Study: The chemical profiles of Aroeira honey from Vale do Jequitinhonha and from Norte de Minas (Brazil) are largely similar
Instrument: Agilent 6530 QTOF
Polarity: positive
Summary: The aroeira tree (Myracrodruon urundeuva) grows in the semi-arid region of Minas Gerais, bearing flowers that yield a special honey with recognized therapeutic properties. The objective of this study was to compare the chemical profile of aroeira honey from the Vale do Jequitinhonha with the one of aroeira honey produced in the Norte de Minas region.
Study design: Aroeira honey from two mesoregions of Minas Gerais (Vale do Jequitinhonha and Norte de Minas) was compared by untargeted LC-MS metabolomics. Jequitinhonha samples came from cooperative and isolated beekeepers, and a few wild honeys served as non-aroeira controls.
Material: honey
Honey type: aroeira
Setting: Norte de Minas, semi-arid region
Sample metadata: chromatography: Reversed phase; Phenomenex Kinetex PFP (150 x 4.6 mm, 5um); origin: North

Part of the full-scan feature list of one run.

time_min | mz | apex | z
8.28 | 441.801 | 1.2e3 | -
8.29 | 322.201 | 3.1e3 | -
8.29 | 323.202 | 1.5e3 | -
8.29 | 193.928 | 1.4e3 | -
8.29 | 146.095 | 1.1e3 | -
8.29 | 276.125 | 1.5e3 | -
8.29 | 273.184 | 1.4e3 | -
8.29 | 309.124 | 1.2e3 | -
8.30 | 317.186 | 3.8e3 | -
8.30 | 287.110 | 3.0e3 | -
8.30 | 146.060 | 2.3e3 | -
8.30 | 321.144 | 2.0e3 | -
8.30 | 167.034 | 1.8e3 | -
8.30 | 332.140 | 1.7e3 | -
8.30 | 135.045 | 1.6e3 | -
8.30 | 112.954 | 1.4e3 | -
8.30 | 170.998 | 1.2e3 | -
8.31 | 107.049 | 2.2e3 | -
8.31 | 156.139 | 1.5e3 | -
8.31 | 202.143 | 1.1e3 | -
8.32 | 120.080 | 4.1e3 | -
8.32 | 172.113 | 3.6e3 | -
8.32 | 218.117 | 3.2e3 | -
8.32 | 131.049 | 1.7e3 | -
8.32 | 118.066 | 1.6e3 | -
8.32 | 129.102 | 1.6e3 | -
8.32 | 138.964 | 1.3e3 | -
8.33 | 144.081 | 3.0e3 | -
8.33 | 317.120 | 1.8e3 | -
8.33 | 103.055 | 1.7e3 | -
8.33 | 170.995 | 1.1e3 | -
8.34 | 122.057 | 1.6e3 | -
8.34 | 234.147 | 1.8e3 | -
8.34 | 141.002 | 1.6e3 | -
8.34 | 166.958 | 1.3e3 | -
8.34 | 238.140 | 1.2e3 | -
8.35 | 265.023 | 1.6e3 | -
8.35 | 179.071 | 1.5e3 | -
8.35 | 334.110 | 1.2e3 | -
8.36 | 265.108 | 4.1e3 | -
8.37 | 467.192 | 1.5e3 | -
8.37 | 332.135 | 1.3e3 | -
8.38 | 345.144 | 2.5e3 | -
8.38 | 272.186 | 1.3e3 | -
8.39 | 463.174 | 2.2e3 | 1
8.39 | 126.946 | 1.2e3 | -
8.39 | 304.130 | 1.6e3 | -
8.39 | 152.981 | 1.4e3 | -
8.39 | 245.095 | 1.4e3 | -
8.39 | 259.080 | 1.1e3 | -
8.40 | 289.119 | 4.0e3 | -
8.40 | 188.165 | 3.3e3 | -
8.40 | 238.145 | 1.9e3 | -
8.40 | 290.122 | 1.4e3 | -
8.40 | 319.132 | 1.2e3 | -
8.40 | 137.063 | 1.2e3 | -
8.41 | 220.135 | 1.5e3 | -
8.42 | 123.099 | 1.9e3 | -
8.42 | 231.121 | 1.2e3 | -
8.42 | 307.163 | 1.1e3 | -
8.43 | 321.127 | 3.0e3 | 1
8.43 | 283.176 | 2.4e3 | -
8.44 | 322.201 | 2.2e3 | -
8.44 | 245.100 | 1.8e3 | -
8.44 | 347.122 | 1.5e3 | -
8.44 | 116.931 | 1.2e3 | -
8.45 | 377.126 | 1.3e3 | -
8.45 | 114.949 | 1.2e3 | -
8.46 | 499.142 | 1.3e3 | -
8.46 | 362.218 | 1.2e3 | -
8.47 | 304.118 | 2.5e3 | -
8.47 | 303.145 | 1.5e3 | -
8.48 | 216.160 | 1.5e3 | -
8.48 | 341.265 | 1.3e3 | -
8.49 | 140.957 | 1.4e3 | -
8.49 | 111.044 | 1.3e3 | -
8.50 | 279.160 | 1.6e3 | -
8.50 | 417.154 | 1.5e3 | -
8.50 | 166.960 | 1.4e3 | -
8.50 | 291.133 | 1.3e3 | -
8.50 | 127.074 | 1.5e3 | -
8.52 | 149.059 | 1.9e3 | -
8.52 | 382.146 | 1.5e3 | -
8.53 | 161.060 | 2.3e3 | -
8.53 | 100.957 | 1.9e3 | -
8.53 | 315.105 | 1.3e3 | -
8.54 | 234.149 | 1.7e3 | -
8.54 | 210.113 | 1.6e3 | -
8.54 | 255.150 | 1.5e3 | -
8.54 | 303.145 | 1.5e3 | -
8.55 | 244.166 | 2.5e3 | -
8.55 | 353.122 | 1.5e3 | -
8.55 | 441.801 | 1.4e3 | -
8.55 | 347.083 | 1.3e3 | -
8.55 | 179.072 | 1.1e3 | -
8.55 | 521.187 | 1.1e3 | -
8.56 | 176.103 | 1.9e3 | -
8.56 | 127.039 | 1.7e3 | -
8.56 | 214.086 | 1.3e3 | -
8.56 | 332.142 | 1.2e3 | -
8.56 | 174.991 | 1.1e3 | -
8.56 | 102.128 | 1.7e3 | -
8.57 | 238.144 | 2.0e3 | -
8.58 | 347.124 | 1.9e3 | -
8.58 | 112.955 | 1.7e3 | -
8.58 | 335.169 | 1.4e3 | -
8.58 | 228.136 | 1.2e3 | -
8.59 | 297.031 | 1.5e3 | -
8.60 | 115.054 | 3.5e3 | -
8.60 | 190.122 | 3.3e3 | -
8.60 | 349.096 | 1.4e3 | -
8.60 | 137.964 | 1.3e3 | -
8.61 | 249.062 | 3.8e3 | -
8.61 | 243.045 | 3.8e3 | -
8.61 | 160.077 | 3.3e3 | -
8.61 | 227.079 | 3.1e3 | -
8.61 | 289.117 | 2.3e3 | -
8.61 | 365.106 | 1.9e3 | -
8.61 | 373.182 | 3.4e3 | 1
8.61 | 131.070 | 1.8e3 | -
8.62 | 200.165 | 4.5e3 | 1
8.62 | 120.081 | 3.6e3 | -
8.62 | 367.150 | 3.5e3 | -
8.62 | 507.206 | 1.5e3 | -
8.62 | 387.152 | 1.1e3 | -
8.62 | 103.054 | 1.1e3 | -
8.63 | 275.050 | 2.4e3 | -
8.63 | 141.005 | 1.2e3 | -
8.63 | 157.005 | 1.2e3 | -
8.65 | 227.126 | 4.7e3 | 1
8.65 | 313.126 | 3.4e3 | 1
8.65 | 334.106 | 1.7e3 | -
8.65 | 136.113 | 1.5e3 | -
8.66 | 353.122 | 2.0e3 | -
8.66 | 332.136 | 1.4e3 | -
8.66 | 116.932 | 1.2e3 | -
8.67 | 384.155 | 3.5e3 | 1
8.67 | 347.122 | 1.9e3 | -
8.67 | 311.136 | 1.2e3 | -
8.67 | 324.135 | 2.9e3 | -
8.67 | 149.094 | 1.1e3 | -
8.68 | 178.087 | 2.4e3 | -
8.68 | 405.167 | 1.9e3 | -
8.68 | 279.159 | 1.2e3 | -
8.68 | 266.141 | 1.1e3 | -
8.69 | 390.181 | 1.9e3 | 1
8.69 | 109.075 | 1.7e3 | -
8.69 | 167.035 | 1.4e3 | -
8.69 | 276.156 | 1.2e3 | -
8.70 | 149.097 | 1.9e3 | -
8.70 | 315.155 | 1.6e3 | -
8.70 | 303.147 | 1.3e3 | -
8.71 | 207.139 | 1.8e3 | -
8.71 | 247.131 | 1.8e3 | -
8.71 | 201.122 | 1.3e3 | -
8.71 | 189.128 | 1.3e3 | -
8.71 | 233.135 | 1.2e3 | -
8.71 | 123.117 | 1.1e3 | -
8.71 | 120.907 | 1.1e3 | -
8.72 | 365.112 | 1.9e3 | -
8.72 | 463.161 | 1.6e3 | -
8.72 | 126.967 | 1.4e3 | -
8.72 | 449.165 | 1.2e3 | -
8.72 | 309.122 | 1.2e3 | -
8.72 | 114.065 | 1.4e3 | -
8.72 | 219.049 | 1.3e3 | -
8.73 | 155.154 | 3.4e3 | -
8.73 | 357.115 | 1.9e3 | -
8.73 | 244.940 | 1.8e3 | -
8.73 | 116.932 | 1.3e3 | -
8.73 | 179.070 | 1.1e3 | -
8.74 | 373.183 | 3.6e3 | 1
8.74 | 259.108 | 3.1e3 | -
8.74 | 265.024 | 1.7e3 | -
8.74 | 271.108 | 1.7e3 | -
8.74 | 417.154 | 1.5e3 | -
8.74 | 211.087 | 1.5e3 | -
8.74 | 122.967 | 1.2e3 | -
8.75 | 319.130 | 1.4e3 | -
8.75 | 126.970 | 1.3e3 | -
8.77 | 241.032 | 1.1e3 | -
8.77 | 229.069 | 1.2e3 | -
8.77 | 376.100 | 1.2e3 | -
8.78 | 317.118 | 4.3e3 | -
8.78 | 499.142 | 2.0e3 | 1
8.78 | 359.166 | 1.1e3 | -
8.79 | 216.981 | 1.2e3 | -
8.80 | 284.070 | 2.8e3 | -
8.80 | 285.065 | 2.3e3 | -
8.80 | 332.140 | 1.5e3 | -
8.80 | 309.093 | 1.5e3 | -
8.80 | 228.161 | 1.2e3 | -
8.80 | 151.113 | 1.2e3 | -
8.81 | 372.174 | 2.9e3 | -
8.81 | 234.150 | 1.8e3 | -
8.81 | 127.073 | 1.2e3 | -
8.82 | 552.972 | 3.1e3 | -
8.82 | 123.116 | 1.4e3 | -
8.82 | 233.135 | 1.3e3 | -
8.82 | 153.137 | 1.2e3 | -
